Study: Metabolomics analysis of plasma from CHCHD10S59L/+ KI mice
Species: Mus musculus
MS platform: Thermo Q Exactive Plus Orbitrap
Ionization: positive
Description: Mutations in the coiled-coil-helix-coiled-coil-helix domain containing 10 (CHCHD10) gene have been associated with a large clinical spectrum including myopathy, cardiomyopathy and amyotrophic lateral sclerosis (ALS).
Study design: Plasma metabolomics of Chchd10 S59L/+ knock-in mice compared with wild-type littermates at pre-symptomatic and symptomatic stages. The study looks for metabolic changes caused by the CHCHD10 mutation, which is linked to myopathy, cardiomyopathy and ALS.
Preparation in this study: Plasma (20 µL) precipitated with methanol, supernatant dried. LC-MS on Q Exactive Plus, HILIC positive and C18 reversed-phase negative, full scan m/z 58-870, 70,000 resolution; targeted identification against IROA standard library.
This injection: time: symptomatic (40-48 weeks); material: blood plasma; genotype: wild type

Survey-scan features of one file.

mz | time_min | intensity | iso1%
520.281 | 6.86 | 2.6e5 | -
839.638 | 6.86 | 5.2e5 | -
88.076 | 6.86 | 7.5e5 | -
482.326 | 6.86 | 5.9e5 | -
518.266 | 6.86 | 2.8e5 | -
83.061 | 6.87 | 8.2e5 | -
818.609 | 6.88 | 1.1e6 | 55
480.310 | 6.88 | 7.6e5 | -
805.534 | 6.88 | 2.5e5 | -
820.623 | 6.88 | 6.7e5 | 51
98.985 | 6.88 | 4.1e5 | -
766.577 | 6.89 | 1.5e6 | 48
804.530 | 6.89 | 4.8e5 | -
824.619 | 6.90 | 1.5e6 | 50
225.971 | 6.90 | 1.4e6 | 6
88.076 | 6.91 | 8.4e5 | -
125.000 | 6.91 | 7.8e5 | -
83.061 | 6.91 | 7.4e5 | -
868.528 | 6.91 | 5.6e5 | 54
132.102 | 6.91 | 1.9e6 | -
409.284 | 6.91 | 1.2e6 | 20
371.328 | 6.91 | 1.1e6 | 23
114.032 | 6.91 | 6.6e5 | -
822.599 | 6.91 | 5.4e5 | 61
133.032 | 6.91 | 8.4e5 | -
104.053 | 6.92 | 5.5e5 | -
151.144 | 6.92 | 1.1e6 | -
98.985 | 6.92 | 7.6e5 | -
376.201 | 6.92 | 3.1e5 | -
858.543 | 6.92 | 2.6e5 | 59
125.000 | 6.93 | 1.2e6 | -
61.041 | 6.93 | 6.9e5 | -
516.250 | 6.93 | 5.3e5 | -
818.571 | 6.94 | 3.9e5 | 50
144.066 | 6.94 | 1.5e6 | -
98.985 | 6.95 | 1.3e6 | -
838.633 | 6.95 | 1.2e6 | -
338.245 | 6.95 | 9.3e5 | 18
822.638 | 6.95 | 2.8e5 | -
192.123 | 6.95 | 2.6e5 | -
